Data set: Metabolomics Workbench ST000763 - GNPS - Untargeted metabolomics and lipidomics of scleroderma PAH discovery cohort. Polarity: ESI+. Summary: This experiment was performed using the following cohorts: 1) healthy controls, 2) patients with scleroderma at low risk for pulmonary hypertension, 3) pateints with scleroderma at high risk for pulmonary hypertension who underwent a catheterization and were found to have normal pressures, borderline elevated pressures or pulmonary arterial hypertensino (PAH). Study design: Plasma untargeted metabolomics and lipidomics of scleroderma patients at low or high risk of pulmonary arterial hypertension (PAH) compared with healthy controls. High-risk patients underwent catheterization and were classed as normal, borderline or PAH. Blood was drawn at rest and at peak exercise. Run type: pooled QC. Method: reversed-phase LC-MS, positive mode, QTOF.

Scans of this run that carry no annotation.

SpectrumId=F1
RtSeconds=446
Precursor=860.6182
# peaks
184.072 [21]; 655.551 [2]; 677.544 [17]; 677.567 [3]; 760.553 [2]; 773.648 [54]; 787.616 [2]; 800.527 [4];
801.528 [36]; 801.577 [6]; 802.632 [100]

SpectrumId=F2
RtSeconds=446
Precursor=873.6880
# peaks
184.072 [17]; 185.079 [2]; 772.630 [2]; 786.597 [19]; 811.609 [2]; 814.632 [8]; 815.633 [100]

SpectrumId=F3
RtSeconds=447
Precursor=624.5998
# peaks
59.063 [17]; 88.114 [3]; 327.255 [13]; 369.353 [2]; 369.369 [2]; 407.307 [7]; 435.340 [5]; 435.351 [4];
491.409 [6]; 519.436 [17]; 529.540 [2]; 589.496 [1]; 589.517 [4]; 589.543 [4]; 606.583 [5]; 607.523 [3];
607.570 [5]; 624.600 [100]

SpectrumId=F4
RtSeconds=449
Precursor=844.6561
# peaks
184.073 [10]; 369.354 [8]; 441.285 [4]; 646.616 [4]; 661.549 [4]; 664.621 [18]; 682.633 [36]; 785.543 [30];
786.597 [100]; 826.681 [2]

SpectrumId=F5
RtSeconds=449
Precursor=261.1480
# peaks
98.975 [100]; 99.979 [11]; 140.004 [21]; 141.006 [21]; 141.040 [21]; 158.993 [25]; 159.971 [17]; 160.034 [39];
201.061 [59]

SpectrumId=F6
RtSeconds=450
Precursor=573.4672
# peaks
59.063 [100]; 300.262 [88]; 314.287 [17]; 538.477 [56]; 538.497 [22]

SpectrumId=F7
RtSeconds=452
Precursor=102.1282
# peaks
57.072 [1]; 58.069 [4]; 60.048 [47]; 60.084 [28]; 72.084 [1]; 74.098 [4]; 102.130 [100]

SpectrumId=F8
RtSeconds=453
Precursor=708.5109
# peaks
383.139 [2]; 439.202 [6]; 495.266 [28]; 551.328 [34]; 607.390 [49]; 663.453 [93]; 708.510 [100]

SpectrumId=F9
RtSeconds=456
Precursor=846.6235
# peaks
184.073 [17]; 185.076 [2]; 661.615 [4]; 787.668 [7]; 788.669 [100]; 846.630 [9]

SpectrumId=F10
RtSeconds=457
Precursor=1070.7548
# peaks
391.279 [3]; 551.326 [5]; 607.385 [7]; 663.449 [100]; 680.482 [29]; 1010.686 [3]; 1070.756 [17]

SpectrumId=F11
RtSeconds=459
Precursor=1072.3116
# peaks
221.089 [1]; 223.063 [1]; 266.999 [2]; 281.052 [6]; 297.084 [1]; 341.019 [4]; 355.071 [14]; 371.101 [13];
415.034 [1]; 429.090 [11]; 445.117 [10]; 503.110 [5]; 519.123 [1]; 577.106 [1]; 799.183 [1]; 815.220 [1];
1037.267 [15]; 1072.302 [100]

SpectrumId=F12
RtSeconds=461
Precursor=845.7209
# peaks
184.074 [17]; 787.668 [100]; 845.717 [22]

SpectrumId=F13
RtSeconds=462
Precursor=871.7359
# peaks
184.073 [15]; 811.656 [2]; 813.682 [100]; 871.735 [14]

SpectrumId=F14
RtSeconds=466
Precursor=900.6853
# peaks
184.073 [12]; 813.678 [26]; 841.596 [2]; 842.663 [4]; 900.678 [100]

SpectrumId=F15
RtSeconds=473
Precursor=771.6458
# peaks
184.077 [4]; 392.383 [3]; 612.608 [23]; 630.619 [60]; 710.581 [5]; 753.631 [11]; 771.635 [100]

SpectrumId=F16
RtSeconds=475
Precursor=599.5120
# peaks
59.063 [17]; 231.100 [12]; 313.276 [1]; 314.279 [2]; 323.208 [1]; 325.274 [1]; 326.284 [1]; 564.495 [2];
564.519 [2]; 597.611 [1]; 599.513 [100]

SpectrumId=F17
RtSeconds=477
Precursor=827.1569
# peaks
184.073 [60]; 600.612 [2]; 601.624 [5]; 612.612 [3]; 630.621 [4]; 640.602 [10]; 641.596 [5]; 642.612 [3];
643.606 [11]; 764.593 [13]; 766.612 [5]; 767.600 [24]; 768.594 [2]; 797.634 [3]; 803.699 [3]; 823.662 [12];
824.673 [4]; 827.156 [100]

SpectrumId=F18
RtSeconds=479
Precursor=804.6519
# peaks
184.073 [100]; 185.076 [28]; 186.077 [17]; 413.266 [77]; 414.271 [66]; 621.484 [13]; 643.530 [4]; 745.478 [17];
761.529 [6]; 769.628 [4]; 786.684 [5]

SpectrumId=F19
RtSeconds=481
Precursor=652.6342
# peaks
59.062 [7]; 263.235 [4]; 353.265 [5]; 355.285 [36]; 379.283 [21]; 407.314 [18]; 409.322 [5]; 435.336 [17];
519.441 [11]; 547.465 [4]; 547.488 [14]; 565.422 [4]; 575.507 [18]; 617.535 [8]; 634.596 [6]; 634.624 [10];
643.545 [6]; 652.629 [100]

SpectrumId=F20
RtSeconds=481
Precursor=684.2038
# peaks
73.048 [1]; 147.066 [2]; 207.032 [3]; 221.085 [5]; 266.998 [3]; 281.051 [3]; 295.103 [1]; 324.986 [1];
341.018 [20]; 355.071 [11]; 400.983 [2]; 415.035 [1]; 429.090 [31]; 445.114 [1]; 475.008 [1]; 489.052 [2];
684.203 [100]

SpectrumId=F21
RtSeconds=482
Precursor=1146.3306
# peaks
221.083 [1]; 267.000 [1]; 281.048 [3]; 295.103 [1]; 297.073 [1]; 341.021 [2]; 355.072 [12]; 371.101 [12];
429.090 [10]; 445.116 [9]; 503.101 [3]; 503.131 [1]; 519.119 [1]; 519.138 [1]; 835.684 [3]; 1095.287 [1];
1111.282 [14]; 1146.318 [100]

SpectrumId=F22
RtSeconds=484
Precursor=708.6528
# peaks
88.078 [5]; 88.113 [100]; 495.248 [5]; 495.268 [3]; 551.322 [8]; 551.334 [3]; 593.516 [4]; 602.569 [3];
602.581 [5]; 603.593 [32]; 603.627 [3]; 607.385 [19]; 621.606 [7]; 626.620 [3]; 663.450 [36]; 673.650 [5];
691.475 [5]; 708.659 [94]

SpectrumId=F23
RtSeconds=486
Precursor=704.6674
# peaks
59.064 [10]; 184.074 [6]; 370.341 [1]; 589.561 [1]; 610.600 [1]; 628.575 [1]; 628.599 [4]; 687.513 [1];
704.660 [100]

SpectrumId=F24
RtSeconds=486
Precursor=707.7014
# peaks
59.062 [8]; 88.116 [48]; 184.074 [14]; 262.256 [3]; 369.357 [7]; 370.354 [3]; 630.541 [17]; 649.452 [13];
690.499 [4]; 707.701 [100]

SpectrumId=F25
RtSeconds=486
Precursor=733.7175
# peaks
88.114 [18]; 184.073 [10]; 282.283 [2]; 296.300 [2]; 314.274 [7]; 337.269 [2]; 341.296 [5]; 342.309 [3];
429.366 [3]; 445.356 [3]; 548.333 [3]; 592.555 [2]; 592.582 [11]; 616.180 [9]; 628.602 [26]; 646.599 [14];
731.231 [3]; 733.709 [100]

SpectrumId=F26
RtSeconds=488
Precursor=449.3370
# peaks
59.064 [59]; 366.216 [4]; 410.328 [11]; 419.335 [19]; 419.351 [9]; 428.829 [3]; 449.335 [100]

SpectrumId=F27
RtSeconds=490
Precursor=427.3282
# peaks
79.059 [1]; 93.068 [1]; 121.100 [2]; 162.946 [12]; 184.075 [2]; 185.114 [2]; 222.022 [4]; 264.271 [10];
274.255 [2]; 418.323 [26]; 427.326 [100]

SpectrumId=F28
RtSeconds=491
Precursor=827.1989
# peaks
184.073 [41]; 185.078 [3]; 654.618 [13]; 655.617 [9]; 778.608 [30]; 779.610 [21]; 815.700 [99]; 816.700 [100];
817.706 [3]

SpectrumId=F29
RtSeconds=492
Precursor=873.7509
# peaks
184.073 [16]; 786.595 [2]; 815.699 [100]; 873.752 [16]

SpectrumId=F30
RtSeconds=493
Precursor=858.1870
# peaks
184.073 [22]; 474.377 [3]; 654.612 [9]; 717.615 [5]; 778.604 [19]; 779.609 [3]; 814.572 [4]; 815.700 [42];
817.610 [2]; 818.613 [5]; 837.681 [100]; 838.683 [20]; 839.689 [12]; 840.690 [3]; 841.605 [14]; 858.182 [35]

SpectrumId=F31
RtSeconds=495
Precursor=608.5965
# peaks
224.235 [3]; 236.238 [42]; 250.252 [4]; 254.249 [5]; 572.577 [9]; 590.584 [100]; 608.598 [21]

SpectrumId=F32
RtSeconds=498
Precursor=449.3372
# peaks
59.063 [71]; 420.312 [2]; 449.340 [100]

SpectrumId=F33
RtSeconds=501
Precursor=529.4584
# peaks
71.088 [2]; 88.117 [3]; 139.122 [4]; 147.045 [17]; 165.053 [29]; 203.104 [9]; 221.111 [11]; 221.124 [24];
259.167 [38]; 277.180 [16]; 413.251 [2]; 473.400 [24]; 529.455 [100]

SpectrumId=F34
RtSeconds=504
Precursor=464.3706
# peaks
74.099 [73]; 88.116 [9]; 162.950 [4]; 280.127 [6]; 343.011 [8]; 363.195 [2]; 405.390 [2]; 425.333 [17];
434.332 [60]; 434.825 [7]; 464.370 [100]

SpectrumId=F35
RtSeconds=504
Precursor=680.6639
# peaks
59.064 [13]; 264.270 [2]; 369.354 [2]; 381.304 [4]; 383.317 [8]; 409.333 [2]; 435.344 [2]; 463.376 [6];
491.411 [3]; 495.265 [3]; 519.441 [5]; 547.475 [1]; 551.328 [3]; 604.606 [4]; 607.389 [5]; 663.454 [13];
663.564 [2]; 680.664 [100]

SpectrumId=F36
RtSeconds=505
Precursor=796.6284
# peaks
184.073 [61]; 186.079 [6]; 369.355 [8]; 436.342 [4]; 632.628 [8]; 655.575 [11]; 692.584 [100]; 692.625 [8];
736.502 [8]; 737.462 [21]; 737.539 [11]; 745.506 [14]; 745.519 [9]; 745.540 [9]; 747.494 [9]; 761.651 [6];
779.539 [16]

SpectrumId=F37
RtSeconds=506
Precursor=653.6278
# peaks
250.251 [3]; 251.262 [2]; 252.265 [3]; 264.263 [7]; 265.271 [5]; 339.292 [8]; 340.290 [7]; 353.305 [9];
354.306 [4]; 605.621 [2]; 617.613 [7]; 618.549 [16]; 630.620 [9]; 633.639 [4]; 635.623 [35]; 636.501 [2];
636.570 [4]; 653.635 [100]

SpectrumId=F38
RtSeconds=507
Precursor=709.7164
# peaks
88.114 [31]; 236.235 [1]; 264.267 [2]; 586.589 [2]; 604.602 [17]; 622.611 [7]; 709.716 [100]

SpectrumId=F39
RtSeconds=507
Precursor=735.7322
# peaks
88.114 [28]; 264.268 [3]; 612.607 [2]; 630.618 [16]; 648.629 [7]; 717.540 [1]; 735.732 [100]

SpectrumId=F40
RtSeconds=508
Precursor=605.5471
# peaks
224.238 [5]; 225.236 [6]; 236.237 [58]; 237.239 [38]; 250.253 [5]; 251.256 [5]; 254.246 [9]; 255.255 [10];
264.270 [17]; 265.254 [3]; 265.273 [12]; 282.281 [5]; 283.281 [2]; 368.392 [4]; 575.592 [4]; 587.590 [33];
605.545 [100]

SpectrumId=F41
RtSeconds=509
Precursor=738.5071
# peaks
59.065 [2]; 88.111 [1]; 165.090 [11]; 179.105 [1]; 184.076 [1]; 310.142 [10]; 369.342 [3]; 369.359 [13];
429.374 [2]; 439.331 [4]; 580.543 [6]; 605.554 [7]; 623.512 [2]; 703.538 [2]; 703.559 [1]; 703.583 [6];
721.607 [2]; 738.506 [100]

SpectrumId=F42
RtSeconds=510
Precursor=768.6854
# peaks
88.113 [21]; 184.074 [1]; 282.278 [2]; 389.306 [1]; 627.536 [2]; 768.685 [100]

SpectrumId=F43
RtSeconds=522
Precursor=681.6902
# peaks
250.250 [7]; 293.208 [10]; 311.220 [12]; 312.224 [8]; 369.351 [56]; 370.353 [56]; 371.358 [31]; 495.276 [11];
552.333 [21]; 608.397 [39]; 618.617 [66]; 636.630 [17]; 636.656 [11]; 646.581 [18]; 663.644 [12]; 664.455 [100];
664.583 [9]; 681.695 [9]

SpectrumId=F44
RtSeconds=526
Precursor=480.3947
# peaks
88.113 [100]; 89.116 [34]; 90.116 [3]; 393.225 [6]; 480.395 [78]

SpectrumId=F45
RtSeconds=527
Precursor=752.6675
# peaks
74.098 [3]; 88.114 [23]; 102.128 [6]; 361.274 [2]; 369.342 [2]; 392.290 [2]; 429.375 [1]; 495.445 [1];
521.450 [5]; 549.489 [15]; 611.543 [2]; 637.547 [2]; 651.641 [1]; 692.508 [1]; 735.509 [3]; 735.596 [3];
735.687 [1]; 752.664 [100]

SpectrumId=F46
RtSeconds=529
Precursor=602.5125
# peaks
88.114 [41]; 133.090 [1]; 212.117 [3]; 212.201 [1]; 252.271 [1]; 369.348 [7]; 415.262 [2]; 525.194 [4];
537.264 [1]; 567.568 [1]; 584.547 [2]; 585.461 [1]; 585.568 [2]; 602.519 [100]

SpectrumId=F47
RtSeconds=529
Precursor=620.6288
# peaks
89.057 [1]; 133.084 [1]; 177.111 [1]; 254.280 [2]; 259.203 [1]; 266.286 [16]; 284.292 [2]; 354.377 [6];
525.208 [2]; 525.229 [2]; 533.348 [4]; 537.251 [3]; 555.276 [3]; 602.622 [27]; 603.391 [2]; 603.418 [2];
603.596 [3]; 620.634 [100]

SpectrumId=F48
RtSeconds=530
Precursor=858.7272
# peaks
184.073 [8]; 277.219 [2]; 397.384 [11]; 547.472 [6]; 549.492 [2]; 559.436 [3]; 561.449 [7]; 585.441 [3];
587.471 [4]; 601.512 [4]; 613.481 [12]; 672.624 [8]; 763.504 [9]; 775.556 [2]; 781.572 [3]; 793.549 [7];
841.692 [26]; 858.716 [100]

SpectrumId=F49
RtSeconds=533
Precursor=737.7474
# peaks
88.114 [41]; 264.268 [5]; 614.622 [2]; 632.634 [27]; 650.643 [12]; 702.580 [1]; 737.748 [100]

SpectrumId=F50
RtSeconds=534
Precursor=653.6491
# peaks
264.269 [7]; 265.272 [14]; 266.276 [10]; 267.281 [3]; 283.281 [2]; 605.641 [4]; 608.634 [2]; 617.630 [7];
633.641 [5]; 634.636 [2]; 635.645 [100]; 653.657 [37]

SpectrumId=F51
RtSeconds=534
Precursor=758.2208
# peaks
184.074 [39]; 207.033 [4]; 221.080 [5]; 281.050 [15]; 326.949 [3]; 341.020 [8]; 355.072 [11]; 415.030 [6];
429.087 [9]; 503.108 [12]; 575.511 [6]; 599.486 [2]; 672.615 [3]; 672.639 [3]; 673.628 [17]; 756.149 [3];
758.222 [100]

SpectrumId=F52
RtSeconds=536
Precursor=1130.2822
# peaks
266.998 [1]; 281.051 [2]; 297.083 [1]; 341.017 [3]; 355.070 [11]; 371.100 [12]; 429.090 [6]; 445.120 [9];
503.113 [1]; 519.139 [2]; 593.150 [1]; 739.610 [1]; 740.594 [1]; 909.698 [1]; 1130.297 [100]

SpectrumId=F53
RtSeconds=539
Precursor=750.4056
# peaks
88.113 [2]; 709.380 [100]; 750.408 [16]

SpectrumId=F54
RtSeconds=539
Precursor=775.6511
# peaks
59.064 [5]; 184.072 [8]; 221.080 [2]; 222.088 [2]; 223.082 [2]; 224.079 [3]; 445.214 [3]; 658.642 [3];
659.666 [3]; 674.636 [19]; 674.663 [5]; 690.570 [4]; 715.413 [2]; 715.463 [28]; 716.469 [4]; 757.549 [9];
757.581 [7]; 775.646 [100]

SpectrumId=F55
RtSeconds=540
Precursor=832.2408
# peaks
147.066 [1]; 184.074 [2]; 207.032 [1]; 221.084 [4]; 266.997 [2]; 281.051 [7]; 295.104 [1]; 326.964 [1];
341.015 [2]; 355.069 [23]; 400.984 [1]; 415.035 [3]; 429.087 [4]; 489.052 [1]; 503.108 [4]; 577.122 [2];
815.201 [1]; 832.238 [100]

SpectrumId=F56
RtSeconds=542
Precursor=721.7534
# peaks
59.064 [9]; 88.114 [34]; 339.282 [7]; 369.353 [31]; 370.357 [39]; 370.377 [6]; 397.275 [6]; 424.377 [5];
451.230 [10]; 580.544 [14]; 616.633 [10]; 634.636 [9]; 634.661 [5]; 686.552 [4]; 686.597 [11]; 686.616 [4];
704.573 [15]; 721.752 [100]

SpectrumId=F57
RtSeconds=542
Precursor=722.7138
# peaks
59.063 [12]; 88.114 [4]; 369.352 [9]; 423.349 [5]; 425.363 [15]; 437.363 [3]; 449.364 [12]; 463.376 [7];
477.397 [5]; 505.425 [4]; 561.480 [5]; 575.503 [15]; 581.535 [3]; 589.523 [3]; 607.561 [5]; 704.678 [6];
705.608 [3]; 722.712 [100]

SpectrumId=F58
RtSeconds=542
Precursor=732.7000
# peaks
88.113 [14]; 184.071 [4]; 337.263 [2]; 369.359 [1]; 370.350 [2]; 383.328 [3]; 459.351 [1]; 547.351 [1];
549.486 [1]; 646.658 [2]; 672.614 [2]; 674.636 [4]; 674.661 [1]; 697.624 [2]; 715.581 [3]; 715.630 [1];
730.225 [1]; 732.695 [100]

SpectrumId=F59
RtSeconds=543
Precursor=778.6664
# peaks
102.129 [2]; 193.018 [2]; 209.012 [2]; 221.049 [13]; 237.043 [2]; 461.298 [4]; 473.330 [20]; 489.325 [2];
549.490 [2]; 577.519 [3]; 713.573 [2]; 725.606 [8]; 731.586 [2]; 743.620 [74]; 760.638 [2]; 761.631 [6];
778.659 [100]

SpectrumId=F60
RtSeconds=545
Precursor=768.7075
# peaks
88.114 [6]; 102.129 [34]; 184.073 [17]; 310.308 [4]; 341.302 [2]; 369.354 [2]; 413.278 [3]; 579.537 [11];
627.528 [14]; 680.562 [9]; 681.572 [20]; 686.637 [100]; 700.653 [6]; 709.532 [3]; 727.568 [3]; 735.603 [4]

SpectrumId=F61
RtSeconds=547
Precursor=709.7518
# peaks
88.114 [32]; 165.091 [9]; 177.091 [7]; 340.200 [7]; 341.199 [7]; 369.347 [8]; 370.356 [10]; 371.353 [9];
410.374 [7]; 429.372 [51]; 622.653 [12]; 628.642 [8]; 632.538 [8]; 646.650 [38]; 664.678 [7]; 674.610 [41];
692.670 [8]; 709.750 [100]

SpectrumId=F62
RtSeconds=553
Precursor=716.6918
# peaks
59.064 [23]; 165.092 [1]; 716.690 [100]

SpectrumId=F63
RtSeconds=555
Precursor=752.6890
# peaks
74.098 [14]; 88.113 [100]; 89.115 [5]; 361.273 [5]; 611.534 [6]; 637.536 [3]

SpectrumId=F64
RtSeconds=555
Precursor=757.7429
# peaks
100.113 [22]; 184.074 [6]; 282.280 [2]; 337.243 [13]; 337.258 [2]; 338.240 [4]; 338.266 [2]; 370.347 [2];
370.364 [3]; 397.303 [3]; 398.293 [2]; 669.540 [4]; 697.590 [42]; 712.559 [3]; 740.542 [5]; 757.736 [100]

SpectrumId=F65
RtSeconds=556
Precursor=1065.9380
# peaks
149.016 [5]; 279.159 [7]; 282.279 [28]; 308.303 [9]; 310.309 [14]; 391.290 [58]; 408.319 [10]; 640.617 [52];
640.655 [4]; 669.584 [4]; 669.624 [4]; 675.665 [27]; 680.617 [7]; 698.518 [2]; 895.769 [10]; 1020.803 [3];
1048.870 [100]; 1065.923 [72]

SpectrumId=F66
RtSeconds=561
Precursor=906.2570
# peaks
147.066 [1]; 207.032 [1]; 221.083 [4]; 267.000 [1]; 281.050 [4]; 295.104 [1]; 341.018 [5]; 355.070 [12];
369.120 [1]; 400.980 [1]; 415.038 [1]; 429.087 [18]; 489.051 [1]; 503.110 [1]; 577.122 [1]; 651.139 [1];
889.218 [1]; 906.258 [100]

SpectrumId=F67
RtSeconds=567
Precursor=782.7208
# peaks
88.113 [26]; 184.073 [31]; 476.331 [2]; 509.431 [2]; 523.473 [2]; 551.503 [15]; 553.497 [2]; 579.536 [2];
599.503 [3]; 723.491 [5]; 747.622 [3]; 747.648 [2]; 765.641 [3]; 782.718 [100]

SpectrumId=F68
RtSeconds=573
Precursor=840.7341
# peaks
259.206 [9]; 287.237 [8]; 337.274 [16]; 519.441 [100]; 541.425 [12]; 543.441 [87]; 545.455 [78]; 547.472 [91];
569.455 [24]; 571.472 [8]; 573.488 [15]; 595.471 [60]; 597.486 [33]; 599.502 [61]; 601.518 [15]; 623.497 [32];
805.665 [10]; 823.678 [99]

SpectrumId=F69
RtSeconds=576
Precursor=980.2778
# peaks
147.065 [1]; 207.031 [1]; 221.082 [3]; 281.050 [7]; 291.231 [1]; 295.107 [1]; 326.966 [1]; 341.017 [3];
355.069 [7]; 369.122 [1]; 415.037 [2]; 429.088 [12]; 503.105 [9]; 655.490 [1]; 963.246 [2]; 963.730 [10];
980.275 [100]

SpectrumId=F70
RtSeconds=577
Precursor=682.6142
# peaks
147.119 [2]; 161.135 [4]; 189.162 [2]; 243.208 [3]; 279.229 [4]; 297.243 [11]; 369.351 [100]; 370.357 [4];
647.639 [3]; 665.461 [5]; 665.580 [14]; 682.611 [28]

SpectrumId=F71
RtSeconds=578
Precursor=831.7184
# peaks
59.063 [8]; 184.075 [1]; 537.492 [1]; 547.366 [1]; 549.413 [2]; 549.492 [1]; 551.407 [1]; 576.505 [1];
625.505 [2]; 625.521 [1]; 744.554 [1]; 814.649 [1]; 814.692 [2]; 829.039 [2]; 831.711 [100]

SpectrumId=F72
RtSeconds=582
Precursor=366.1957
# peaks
88.114 [36]; 201.046 [17]; 223.109 [9]; 265.126 [3]; 279.095 [100]; 282.178 [4]; 282.189 [3]

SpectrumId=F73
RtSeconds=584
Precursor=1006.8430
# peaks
88.113 [5]; 429.373 [6]; 771.660 [3]; 847.654 [3]; 847.687 [3]; 848.656 [9]; 848.688 [10]; 848.715 [3];
921.674 [8]; 921.704 [8]; 921.739 [7]; 923.727 [3]; 924.706 [41]; 924.773 [3]; 948.696 [14]; 948.727 [17];
989.833 [5]; 1006.835 [100]

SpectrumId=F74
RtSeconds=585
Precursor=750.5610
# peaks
88.113 [12]; 339.303 [1]; 467.403 [2]; 493.424 [1]; 522.464 [1]; 750.554 [100]
